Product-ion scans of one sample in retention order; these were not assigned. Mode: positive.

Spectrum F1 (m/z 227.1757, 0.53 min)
(83.0856; 4)  (100.1121; 100)  (193.9878; 3)  (209.1650; 32)  (221.9828; 8)  (227.1756; 43)

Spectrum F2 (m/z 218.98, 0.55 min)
(84.9598; 1)  (134.9989; 3)  (153.0095; 2)  (162.9938; 3)  (172.9781; 2)  (182.9615; 1)
(190.9888; 20)  (200.9730; 11)  (218.9838; 100)

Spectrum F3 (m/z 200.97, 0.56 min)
(84.9599; 4)  (134.9989; 23)  (153.0096; 13)  (162.9939; 24)  (172.9780; 8)  (190.9888; 100)
(200.9729; 19)

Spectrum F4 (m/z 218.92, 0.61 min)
(80.9481; 28)  (82.9451; 100)  (90.9767; 27)  (98.9192; 4)  (124.8976; 9)  (159.0664; 2)
(195.8889; 2)  (202.8399; 2)

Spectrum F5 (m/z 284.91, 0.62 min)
(80.9481; 21)  (82.9451; 4)  (124.8972; 5)  (164.9207; 100)  (166.9165; 8)  (197.0919; 17)
(224.8776; 9)  (225.1235; 4)  (226.1306; 3)  (239.1027; 5)  (239.1400; 10)  (244.0803; 4)
(252.1099; 15)  (270.1213; 18)

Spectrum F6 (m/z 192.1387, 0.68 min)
(91.0543; 1)  (98.0602; 1)  (100.0757; 2)  (118.0862; 1)  (119.0492; 22)  (128.0194; 2)
(133.0650; 2)  (146.0966; 1)  (160.0978; 1)  (164.1069; 1)  (174.0911; 1)  (174.1281; 2)
(177.1145; 1)  (192.1383; 100)

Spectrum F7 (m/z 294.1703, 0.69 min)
(85.0285; 1)  (99.0441; 1)  (208.1335; 1)  (234.1495; 2)  (244.1176; 1)  (248.1648; 1)
(250.1654; 1)  (262.1288; 1)  (276.1208; 2)  (276.1635; 2)  (277.1172; 1)  (294.1697; 100)

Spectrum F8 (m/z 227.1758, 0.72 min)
(83.0855; 4)  (100.1121; 100)  (209.1651; 29)  (227.1754; 44)

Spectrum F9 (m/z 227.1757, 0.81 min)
(83.0857; 4)  (100.1121; 100)  (209.1650; 30)  (227.1756; 41)

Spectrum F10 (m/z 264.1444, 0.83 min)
(84.9597; 100)  (126.0554; 52)  (158.9048; 43)  (177.1257; 45)  (197.0813; 39)  (197.8228; 45)
(217.2761; 42)  (236.1297; 48)  (240.9095; 75)  (246.1132; 70)

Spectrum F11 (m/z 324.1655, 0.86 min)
(87.0442; 24)  (88.0758; 11)  (98.0601; 15)  (112.0506; 10)  (116.0708; 9)  (130.0864; 82)
(144.1023; 9)  (146.0812; 13)  (160.0971; 19)  (204.1227; 9)  (274.1287; 22)  (292.1389; 96)
(306.1546; 51)  (324.1660; 100)

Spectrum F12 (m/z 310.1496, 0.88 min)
(84.0444; 45)  (85.0285; 30)  (87.0441; 24)  (95.0491; 12)  (97.0285; 24)  (111.0443; 22)
(116.0706; 41)  (129.0547; 24)  (130.0863; 13)  (146.0812; 26)  (242.1034; 13)  (260.1127; 27)
(278.1227; 100)  (292.1402; 60)

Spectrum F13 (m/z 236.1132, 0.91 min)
(84.0446; 11)  (98.0601; 5)  (99.0439; 3)  (117.0547; 4)  (126.0550; 31)  (138.0550; 25)
(141.0547; 2)  (144.0656; 8)  (158.0815; 4)  (159.0653; 100)  (168.0655; 8)  (186.0760; 6)
(204.0868; 8)  (218.1012; 3)

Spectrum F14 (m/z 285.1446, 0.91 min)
(97.0284; 5)  (128.0705; 1)  (195.1124; 2)  (197.0921; 13)  (224.1153; 5)  (225.1238; 7)
(226.1312; 4)  (239.1028; 9)  (239.1394; 6)  (252.1105; 9)  (253.1186; 2)  (267.1330; 1)
(270.1211; 14)  (285.1443; 100)

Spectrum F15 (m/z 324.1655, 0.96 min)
(84.0444; 10)  (85.0286; 12)  (87.0442; 23)  (88.0758; 11)  (98.0601; 12)  (113.0596; 9)
(116.0706; 35)  (127.0390; 10)  (130.0863; 55)  (146.0812; 13)  (274.1283; 25)  (292.1389; 100)
(306.1558; 38)  (307.1287; 10)

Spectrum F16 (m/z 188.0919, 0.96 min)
(82.0653; 10)  (83.0493; 22)  (84.0445; 86)  (85.0285; 29)  (86.0601; 9)  (98.0601; 8)
(110.0601; 19)  (111.0441; 63)  (126.0550; 85)  (128.0706; 100)  (129.0544; 9)  (146.0811; 11)
(170.0812; 35)  (188.0914; 19)

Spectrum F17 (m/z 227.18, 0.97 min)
(83.0858; 4)  (85.0286; 4)  (86.0319; 3)  (100.1122; 100)  (128.0426; 2)  (139.0870; 2)
(152.0709; 2)  (168.1018; 2)  (209.0925; 2)  (209.1652; 32)  (210.0764; 3)  (227.1761; 46)

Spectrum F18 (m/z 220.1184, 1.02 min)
(82.0653; 10)  (83.0493; 24)  (84.0445; 26)  (85.0285; 24)  (110.0601; 22)  (111.0441; 63)
(113.0596; 9)  (126.0550; 39)  (128.0706; 100)  (129.0548; 9)  (152.0707; 11)  (170.0813; 96)
(188.0917; 27)  (202.1069; 9)

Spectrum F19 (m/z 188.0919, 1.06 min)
(82.0653; 11)  (83.0493; 36)  (84.0445; 100)  (85.0285; 17)  (86.0601; 11)  (110.0601; 20)
(111.0441; 55)  (114.0551; 9)  (126.0550; 77)  (128.0706; 78)  (146.0811; 14)  (152.0706; 12)
(170.0813; 40)  (188.0916; 17)

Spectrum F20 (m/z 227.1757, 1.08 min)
(83.0856; 5)  (100.1121; 100)  (128.0421; 5)  (139.0864; 2)  (209.0943; 3)  (209.1650; 32)
(227.1761; 46)

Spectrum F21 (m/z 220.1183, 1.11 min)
(82.0653; 9)  (83.0493; 29)  (84.0445; 70)  (85.0285; 11)  (86.0601; 18)  (110.0601; 47)
(111.0441; 51)  (126.0550; 95)  (128.0706; 100)  (146.0813; 29)  (152.0706; 26)  (170.0812; 93)
(188.0917; 60)  (202.1068; 13)

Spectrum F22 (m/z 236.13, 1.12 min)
(117.0546; 4)  (159.0653; 100)  (176.1066; 2)  (204.0864; 2)  (218.1173; 5)  (236.1281; 92)

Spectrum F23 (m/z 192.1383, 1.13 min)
(100.0757; 4)  (119.0492; 55)  (132.0655; 1)  (142.0501; 1)  (146.0966; 2)  (164.1069; 1)
(192.1383; 100)

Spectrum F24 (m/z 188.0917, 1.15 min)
(83.0493; 23)  (84.0445; 100)  (85.0286; 12)  (86.0602; 14)  (110.0601; 21)  (111.0441; 41)
(114.0550; 12)  (126.0550; 78)  (128.0706; 73)  (142.0862; 9)  (146.0812; 22)  (152.0705; 10)
(170.0812; 31)  (188.0918; 29)

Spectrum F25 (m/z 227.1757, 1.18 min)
(83.0858; 4)  (100.1121; 100)  (121.1012; 2)  (209.1292; 3)  (209.1651; 27)  (227.1753; 46)

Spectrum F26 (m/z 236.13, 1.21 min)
(117.0547; 4)  (159.0653; 100)  (190.1223; 2)  (218.1175; 6)  (236.1283; 93)

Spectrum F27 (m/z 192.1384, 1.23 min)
(91.0543; 2)  (100.0756; 4)  (119.0492; 60)  (127.0392; 1)  (132.0658; 2)  (146.0961; 3)
(160.0867; 1)  (164.1073; 2)  (174.0905; 2)  (192.1383; 100)

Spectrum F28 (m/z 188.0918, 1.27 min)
(83.0492; 14)  (84.0445; 67)  (86.0601; 16)  (96.0444; 16)  (110.0600; 12)  (111.0441; 35)
(114.0550; 26)  (126.0550; 60)  (128.0706; 100)  (142.0863; 10)  (146.0812; 44)  (156.0656; 20)
(170.0814; 28)  (188.0917; 21)

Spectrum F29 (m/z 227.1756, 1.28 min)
(83.0856; 5)  (100.1121; 100)  (109.0647; 3)  (121.1011; 2)  (209.1651; 32)  (227.1753; 41)

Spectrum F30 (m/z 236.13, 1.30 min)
(117.0547; 4)  (159.0653; 100)  (190.1217; 2)  (218.1177; 6)  (236.1283; 89)

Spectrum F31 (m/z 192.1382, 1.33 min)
(100.0755; 4)  (119.0492; 56)  (127.0389; 4)  (132.0660; 2)  (146.0963; 3)  (160.0866; 2)
(164.1064; 2)  (174.0910; 2)  (174.1277; 1)  (192.1383; 100)

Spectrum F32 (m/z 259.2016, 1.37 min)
(84.0809; 4)  (95.0493; 3)  (102.0914; 3)  (112.0758; 100)  (130.0866; 6)  (172.1335; 6)
(189.1600; 3)  (200.1276; 5)  (259.2017; 99)

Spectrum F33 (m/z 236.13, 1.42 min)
(117.0546; 4)  (159.0653; 100)  (218.1177; 7)  (236.1280; 90)

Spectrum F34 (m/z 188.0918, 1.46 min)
(82.0289; 5)  (84.0446; 5)  (86.0602; 18)  (96.0444; 15)  (98.0601; 3)  (111.0441; 7)
(114.0550; 42)  (126.0550; 5)  (128.0706; 100)  (142.0501; 3)  (146.0812; 75)  (156.0656; 36)
(170.0813; 5)  (188.0921; 11)

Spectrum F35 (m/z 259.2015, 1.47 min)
(84.0810; 3)  (100.1121; 3)  (112.0757; 99)  (130.0862; 6)  (171.1487; 2)  (172.1326; 5)
(182.1177; 3)  (189.1600; 4)  (200.1281; 5)  (259.2016; 100)

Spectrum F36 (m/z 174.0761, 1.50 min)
(82.0289; 4)  (86.0602; 12)  (88.0758; 7)  (96.0444; 16)  (98.0601; 3)  (100.0393; 36)
(114.0550; 19)  (118.0499; 2)  (128.0706; 67)  (132.0656; 100)  (142.0499; 32)  (156.0656; 19)
(174.0764; 12)

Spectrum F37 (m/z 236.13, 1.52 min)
(88.0757; 2)  (99.0442; 2)  (117.0544; 4)  (146.0815; 2)  (159.0653; 100)  (218.1178; 8)
(236.1283; 92)

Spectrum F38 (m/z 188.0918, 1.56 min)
(82.0289; 4)  (84.0446; 6)  (86.0602; 18)  (96.0444; 15)  (98.0601; 3)  (111.0441; 6)
(114.0550; 41)  (126.0550; 6)  (128.0706; 100)  (129.0547; 4)  (146.0812; 77)  (156.0656; 40)
(170.0810; 4)  (188.0923; 11)

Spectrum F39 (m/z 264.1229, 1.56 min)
(126.0549; 2)  (137.0234; 3)  (138.0550; 2)  (169.0494; 2)  (170.0815; 2)  (190.0863; 2)
(202.1222; 3)  (204.1008; 2)  (214.1075; 2)  (218.1178; 4)  (220.1326; 3)  (246.1122; 11)
(246.1487; 2)  (264.1233; 100)

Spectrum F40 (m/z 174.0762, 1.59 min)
(82.0289; 3)  (86.0601; 16)  (88.0758; 10)  (96.0444; 21)  (98.0601; 3)  (100.0393; 21)
(114.0550; 22)  (128.0706; 100)  (132.0656; 81)  (142.0499; 24)  (156.0656; 27)  (174.0763; 13)

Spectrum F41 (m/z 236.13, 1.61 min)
(88.0757; 2)  (117.0546; 4)  (121.0760; 3)  (132.1022; 2)  (146.0811; 2)  (159.0653; 100)
(218.0820; 2)  (218.1177; 7)  (236.1282; 84)

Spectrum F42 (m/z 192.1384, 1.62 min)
(91.0545; 1)  (100.0757; 2)  (119.0492; 40)  (146.0961; 1)  (160.0872; 5)  (174.0914; 2)
(174.1284; 1)  (192.1383; 100)

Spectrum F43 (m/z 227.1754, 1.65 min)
(83.0858; 4)  (84.0445; 3)  (93.0699; 3)  (100.1121; 100)  (107.0855; 2)  (116.0706; 4)
(121.1013; 2)  (181.0976; 2)  (209.1651; 31)  (227.1754; 44)

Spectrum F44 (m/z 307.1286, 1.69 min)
(85.0286; 1)  (87.0443; 1)  (177.1024; 1)  (178.1105; 1)  (243.0834; 3)  (245.1291; 5)
(261.1231; 2)  (262.1070; 1)  (263.1396; 1)  (271.1078; 3)  (289.0828; 2)  (289.1184; 13)
(289.1536; 2)  (307.1295; 100)

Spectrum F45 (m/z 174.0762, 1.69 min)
(82.0289; 3)  (86.0602; 15)  (88.0758; 9)  (96.0444; 19)  (98.0601; 4)  (100.0393; 13)
(114.0550; 20)  (117.0547; 6)  (128.0706; 100)  (132.0656; 72)  (142.0499; 18)  (156.0656; 28)
(174.0765; 11)

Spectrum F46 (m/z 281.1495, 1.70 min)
(123.0793; 2)  (193.0980; 1)  (219.1140; 1)  (219.1497; 1)  (221.1288; 1)  (235.1080; 2)
(237.1238; 2)  (245.0068; 1)  (245.0912; 1)  (245.1284; 23)  (263.1036; 5)  (263.1393; 26)
(264.0869; 1)  (281.1509; 100)

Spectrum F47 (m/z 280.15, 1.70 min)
(134.0965; 37)  (178.0863; 40)  (192.1020; 32)  (194.1176; 42)  (216.1027; 27)  (220.1337; 34)
(234.1136; 29)  (234.1486; 85)  (235.1068; 30)  (236.1647; 27)  (262.1062; 100)  (262.1445; 77)
(262.1798; 23)  (263.1018; 16)

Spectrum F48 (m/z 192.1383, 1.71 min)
(100.0757; 3)  (119.0492; 42)  (146.0966; 1)  (174.0910; 2)  (174.1272; 2)  (192.1383; 100)

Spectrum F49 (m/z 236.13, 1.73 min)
(117.0548; 3)  (121.0760; 5)  (159.0654; 100)  (176.1065; 2)  (190.1223; 2)  (218.0821; 2)
(218.1180; 6)  (236.1283; 71)

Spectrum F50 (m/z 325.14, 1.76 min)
(124.0759; 6)  (140.0706; 9)  (168.0658; 7)  (261.1227; 8)  (263.1394; 6)  (279.0964; 5)
(279.1343; 8)  (280.1180; 5)  (289.1176; 15)  (307.0916; 10)  (307.1291; 39)  (307.1688; 5)
(308.1146; 10)  (325.1407; 100)

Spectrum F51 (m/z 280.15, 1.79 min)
(134.0968; 54)  (178.0869; 56)  (182.1174; 59)  (194.1177; 25)  (206.1177; 17)  (216.1032; 27)
(216.1386; 37)  (220.1338; 45)  (234.1490; 78)  (236.1655; 30)  (244.0953; 22)  (262.1042; 100)
(262.1449; 80)  (262.1806; 27)

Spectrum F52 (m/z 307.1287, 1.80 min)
(148.0765; 1)  (201.1039; 1)  (244.0977; 1)  (245.1288; 7)  (261.1231; 2)  (262.1072; 1)
(263.1394; 2)  (271.1072; 3)  (272.0880; 1)  (289.0819; 2)  (289.1179; 20)  (289.1549; 3)
(290.1035; 2)  (307.1295; 100)

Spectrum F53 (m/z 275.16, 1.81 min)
(113.0597; 3)  (139.0866; 100)  (140.0709; 5)  (154.0863; 21)  (163.0867; 26)  (181.0974; 41)
(183.1134; 7)  (201.0653; 3)  (201.1228; 7)  (215.1390; 14)  (225.1240; 4)  (233.1499; 19)
(257.1278; 4)  (257.1513; 4)

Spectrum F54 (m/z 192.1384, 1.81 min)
(91.0544; 1)  (100.0758; 2)  (119.0493; 34)  (133.0649; 1)  (146.0965; 1)  (174.0914; 3)
(174.1277; 2)  (192.1384; 100)

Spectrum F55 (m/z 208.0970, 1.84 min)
(81.0337; 10)  (99.0441; 16)  (103.0543; 5)  (107.0492; 4)  (111.0441; 10)  (131.0493; 10)
(141.0548; 6)  (149.0600; 9)  (162.0914; 13)  (173.0809; 5)  (190.0862; 78)  (190.1216; 6)
(193.0958; 14)  (208.0966; 100)

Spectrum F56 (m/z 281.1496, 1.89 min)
(122.0713; 2)  (123.0792; 5)  (219.1125; 1)  (219.1496; 1)  (221.1290; 1)  (235.1100; 1)
(235.1454; 1)  (236.0916; 1)  (245.1288; 23)  (263.1031; 3)  (263.1391; 25)  (264.0865; 1)
(264.1244; 1)  (281.1497; 100)

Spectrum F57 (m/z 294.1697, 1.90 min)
(230.1543; 1)  (234.1127; 1)  (234.1487; 2)  (248.0923; 1)  (248.1296; 1)  (249.1228; 1)
(258.1122; 1)  (276.0865; 2)  (276.1207; 2)  (276.1624; 2)  (277.1177; 2)  (294.1701; 100)

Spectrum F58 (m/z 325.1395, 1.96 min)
(140.0708; 5)  (218.1184; 4)  (237.0867; 7)  (261.1226; 7)  (262.1062; 6)  (279.0962; 4)
(279.1337; 9)  (280.1178; 4)  (289.1179; 21)  (290.1030; 4)  (307.0921; 8)  (307.1288; 37)
(308.1142; 11)  (325.1400; 100)

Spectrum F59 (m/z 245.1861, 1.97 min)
(83.0857; 4)  (99.0443; 3)  (100.1121; 96)  (101.0600; 2)  (111.0441; 3)  (117.1387; 6)
(142.0501; 3)  (209.1651; 23)  (210.1490; 4)  (227.1756; 10)  (245.1867; 100)

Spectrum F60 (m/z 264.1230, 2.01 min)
(98.0598; 1)  (126.0550; 1)  (140.0703; 2)  (150.1278; 1)  (160.1121; 3)  (200.1072; 1)
(204.1023; 1)  (214.1073; 1)  (218.1176; 5)  (220.1320; 1)  (222.1118; 1)  (246.1120; 12)
(246.1503; 2)  (264.1234; 100)

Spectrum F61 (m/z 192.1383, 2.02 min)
(91.0542; 1)  (100.0759; 2)  (119.0493; 28)  (133.0647; 1)  (136.0758; 1)  (146.0968; 1)
(148.0759; 1)  (150.0914; 1)  (164.0709; 1)  (164.1073; 1)  (174.0913; 3)  (174.1281; 2)
(192.1384; 100)

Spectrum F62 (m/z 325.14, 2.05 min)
(173.0959; 3)  (246.1128; 3)  (261.1222; 5)  (262.1068; 5)  (279.1339; 6)  (280.1185; 4)
(289.1175; 14)  (290.1028; 5)  (293.1127; 3)  (307.0911; 7)  (307.1287; 38)  (307.1663; 3)
(308.1104; 10)  (325.1399; 100)

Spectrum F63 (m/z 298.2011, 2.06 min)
(80.0496; 8)  (83.0856; 9)  (95.0856; 7)  (126.0550; 29)  (137.0958; 11)  (164.1071; 14)
(168.1019; 30)  (186.1125; 61)  (239.1393; 7)  (280.1195; 8)  (280.1568; 7)  (280.1902; 42)
(281.1128; 8)  (298.2014; 100)

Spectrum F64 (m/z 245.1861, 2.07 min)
(83.0857; 4)  (100.1121; 97)  (111.0441; 2)  (117.1387; 7)  (209.1650; 23)  (210.1489; 4)
(227.1755; 10)  (245.1861; 100)

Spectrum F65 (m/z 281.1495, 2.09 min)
(207.1136; 1)  (219.1137; 1)  (221.1297; 1)  (235.1099; 1)  (235.1448; 1)  (236.0910; 1)
(237.0019; 1)  (245.1286; 27)  (262.9810; 1)  (263.1042; 2)  (263.1388; 25)  (264.0870; 1)
(264.1216; 2)  (281.1495; 100)

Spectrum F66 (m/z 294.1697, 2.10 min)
(101.0601; 1)  (136.0618; 1)  (168.0661; 1)  (194.1184; 1)  (206.1177; 1)  (234.1137; 1)
(234.1495; 1)  (248.0928; 1)  (248.1651; 1)  (276.0888; 1)  (276.1219; 3)  (276.1635; 2)
(277.1188; 2)  (294.1704; 100)

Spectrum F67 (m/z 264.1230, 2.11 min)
(126.0551; 2)  (140.0706; 6)  (150.1279; 3)  (155.0708; 2)  (160.1116; 2)  (190.0862; 2)
(204.1021; 2)  (214.1077; 2)  (218.1178; 7)  (220.1328; 2)  (228.1022; 2)  (246.1121; 17)
(246.1495; 3)  (264.1234; 100)

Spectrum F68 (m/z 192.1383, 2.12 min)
(86.0602; 1)  (91.0543; 1)  (100.0758; 2)  (119.0493; 24)  (133.0647; 1)  (146.0966; 1)
(148.1120; 1)  (150.0913; 1)  (174.0915; 3)  (174.1276; 2)  (177.1149; 1)  (192.1384; 100)

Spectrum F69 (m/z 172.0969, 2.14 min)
(83.0494; 3)  (85.0650; 12)  (95.0492; 7)  (96.0444; 77)  (98.0601; 8)  (110.0601; 10)
(112.0758; 17)  (113.0598; 60)  (128.0706; 3)  (130.0864; 6)  (131.0701; 4)  (148.9771; 4)
(154.0864; 31)  (172.0971; 100)

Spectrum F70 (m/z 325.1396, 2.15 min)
(124.0757; 5)  (261.1255; 6)  (263.1407; 5)  (265.1196; 4)  (279.1341; 10)  (280.1196; 4)
(289.1173; 9)  (290.1024; 4)  (293.1132; 4)  (307.0911; 8)  (307.1293; 43)  (307.1665; 5)
(308.1092; 9)  (325.1408; 100)

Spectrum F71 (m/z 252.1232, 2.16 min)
(188.1070; 3)  (206.0818; 4)  (206.1173; 4)  (216.1023; 4)  (234.0749; 3)  (234.1125; 100)
(234.1504; 3)  (252.1232; 30)

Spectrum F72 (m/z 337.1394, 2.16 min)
(176.0924; 3)  (177.0937; 4)  (273.1205; 4)  (275.1390; 4)  (277.1169; 3)  (291.0948; 3)
(291.1327; 6)  (301.1171; 8)  (305.1127; 3)  (319.0914; 4)  (319.1289; 26)  (319.1654; 4)
(320.1142; 5)  (337.1399; 100)

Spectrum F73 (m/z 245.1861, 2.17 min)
(83.0857; 5)  (100.0757; 4)  (100.1121; 92)  (111.0440; 3)  (114.0915; 2)  (117.1387; 8)
(209.1650; 20)  (210.1490; 3)  (227.1756; 10)  (228.1592; 2)  (245.1861; 100)

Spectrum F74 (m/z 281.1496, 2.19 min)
(124.0760; 1)  (158.0841; 1)  (207.1131; 2)  (219.9765; 1)  (235.1098; 2)  (237.0024; 5)
(237.1236; 1)  (245.1288; 21)  (262.9817; 2)  (263.1041; 4)  (263.1397; 23)  (264.0861; 1)
(264.1213; 1)  (281.1508; 100)

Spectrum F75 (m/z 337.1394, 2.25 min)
(247.1078; 3)  (259.1068; 3)  (273.1218; 5)  (275.1387; 6)  (277.1176; 4)  (287.1024; 3)
(291.1332; 7)  (301.1178; 12)  (305.1131; 5)  (319.0900; 4)  (319.1285; 32)  (319.1665; 6)
(320.1103; 4)  (337.1396; 100)

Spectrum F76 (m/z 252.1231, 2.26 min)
(188.1069; 2)  (206.1175; 3)  (216.1020; 4)  (234.0749; 3)  (234.1125; 100)  (252.1232; 28)

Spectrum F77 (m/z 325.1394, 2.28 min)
(81.0337; 13)  (123.0794; 4)  (163.0423; 9)  (247.1108; 4)  (261.1215; 6)  (262.1067; 8)
(275.1028; 8)  (279.1334; 9)  (280.1185; 5)  (289.1168; 12)  (307.0905; 6)  (307.1280; 49)
(308.1137; 9)  (325.1403; 100)

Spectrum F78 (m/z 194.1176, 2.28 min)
(107.0490; 1)  (124.0505; 3)  (134.0963; 2)  (135.0441; 16)  (136.0761; 2)  (137.0836; 2)
(148.0753; 2)  (148.1122; 9)  (162.0910; 4)  (166.0862; 4)  (176.0721; 3)  (176.1071; 45)
(176.1425; 5)  (194.1177; 100)

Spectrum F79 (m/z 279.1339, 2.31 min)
(149.0234; 6)  (190.0864; 1)  (216.1026; 3)  (219.1156; 2)  (233.1306; 3)  (234.1121; 2)
(235.1436; 3)  (243.1131; 2)  (247.1078; 2)  (261.0883; 2)  (261.1238; 14)  (261.1602; 1)
(262.1065; 5)  (279.1351; 100)

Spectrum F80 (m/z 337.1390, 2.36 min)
(246.1007; 4)  (247.1076; 2)  (259.1091; 2)  (273.1219; 3)  (275.1396; 4)  (291.1332; 5)
(293.1494; 3)  (301.1176; 11)  (305.1126; 2)  (319.0910; 3)  (319.1283; 28)  (319.1645; 3)
(320.1115; 3)  (337.1396; 100)

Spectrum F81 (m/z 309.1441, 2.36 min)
(119.0857; 2)  (220.0964; 2)  (245.1319; 3)  (246.1129; 3)  (247.1448; 3)  (263.1014; 3)
(263.1395; 4)  (264.1216; 3)  (273.1231; 6)  (277.1189; 2)  (291.0979; 9)  (291.1338; 34)
(292.1197; 4)  (309.1451; 100)

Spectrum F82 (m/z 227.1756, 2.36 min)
(79.0544; 2)  (96.0808; 19)  (97.0648; 1)  (100.1121; 12)  (113.1074; 4)  (114.0914; 14)
(115.0753; 1)  (119.0857; 1)  (121.0648; 1)  (126.0547; 1)  (181.0856; 1)  (209.1308; 1)
(209.1650; 25)  (227.1756; 100)

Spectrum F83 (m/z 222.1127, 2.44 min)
(91.0543; 2)  (147.0679; 10)  (148.0754; 3)  (160.0752; 2)  (161.0837; 6)  (162.0907; 2)
(164.1434; 2)  (176.1071; 46)  (178.1593; 2)  (189.0787; 2)  (204.0644; 2)  (204.1021; 66)
(204.1393; 3)  (222.1129; 100)

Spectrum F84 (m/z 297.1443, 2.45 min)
(124.0754; 3)  (164.0934; 4)  (165.0962; 5)  (208.0970; 3)  (234.1134; 3)  (237.1250; 3)
(251.1068; 3)  (251.1396; 5)  (261.1234; 27)  (262.1079; 3)  (279.0979; 8)  (279.1335; 25)
(280.1187; 10)  (297.1448; 100)

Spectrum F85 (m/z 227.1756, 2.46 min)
(79.0544; 2)  (96.0808; 19)  (97.0651; 1)  (100.1121; 8)  (113.1074; 4)  (114.0914; 13)
(115.0757; 1)  (209.1650; 24)  (227.1756; 100)

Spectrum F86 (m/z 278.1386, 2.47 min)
(98.0600; 1)  (158.0814; 25)  (160.1122; 1)  (190.0849; 1)  (204.0853; 2)  (204.1019; 1)
(218.1178; 1)  (232.1327; 4)  (234.1479; 2)  (260.0883; 2)  (260.1273; 5)  (260.1667; 2)
(261.1246; 1)  (278.1393; 100)

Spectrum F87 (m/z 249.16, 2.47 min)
(186.1277; 3)  (188.1444; 4)  (214.1226; 8)  (231.1123; 4)  (231.1494; 100)  (249.1606; 34)

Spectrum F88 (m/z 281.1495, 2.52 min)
(123.0795; 2)  (193.0990; 2)  (195.1132; 2)  (208.1339; 3)  (217.1362; 2)  (219.1499; 3)
(220.1328; 2)  (235.1083; 1)  (235.1457; 3)  (245.1287; 19)  (263.1049; 4)  (263.1389; 24)
(264.1208; 2)  (281.1501; 100)

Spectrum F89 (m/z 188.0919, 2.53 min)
(96.0444; 15)  (100.0394; 24)  (100.0757; 10)  (102.0914; 11)  (114.0550; 14)  (128.0706; 9)
(142.0500; 24)  (142.0864; 100)  (146.0604; 4)  (146.0812; 48)  (170.0813; 22)  (188.0915; 11)

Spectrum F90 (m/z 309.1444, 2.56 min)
(245.1276; 3)  (246.1126; 4)  (247.1444; 5)  (249.1233; 4)  (263.1024; 3)  (263.1396; 5)
(273.1230; 8)  (274.1063; 3)  (277.1187; 3)  (291.0974; 7)  (291.1338; 26)  (291.1706; 3)
(292.1181; 6)  (309.1448; 100)

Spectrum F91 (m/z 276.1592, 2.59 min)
(98.0601; 2)  (184.0970; 2)  (202.1231; 1)  (216.1026; 1)  (216.1388; 1)  (223.0965; 1)
(230.1179; 1)  (230.1550; 1)  (232.1329; 1)  (241.1075; 1)  (258.1140; 1)  (258.1492; 5)
(259.1097; 1)  (276.1596; 100)

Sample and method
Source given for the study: environmental samples
Acquired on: Q Exactive
Setting: coral reef, Moorea
Material: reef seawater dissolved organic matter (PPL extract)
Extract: solid-phase extraction (PPL)
Title: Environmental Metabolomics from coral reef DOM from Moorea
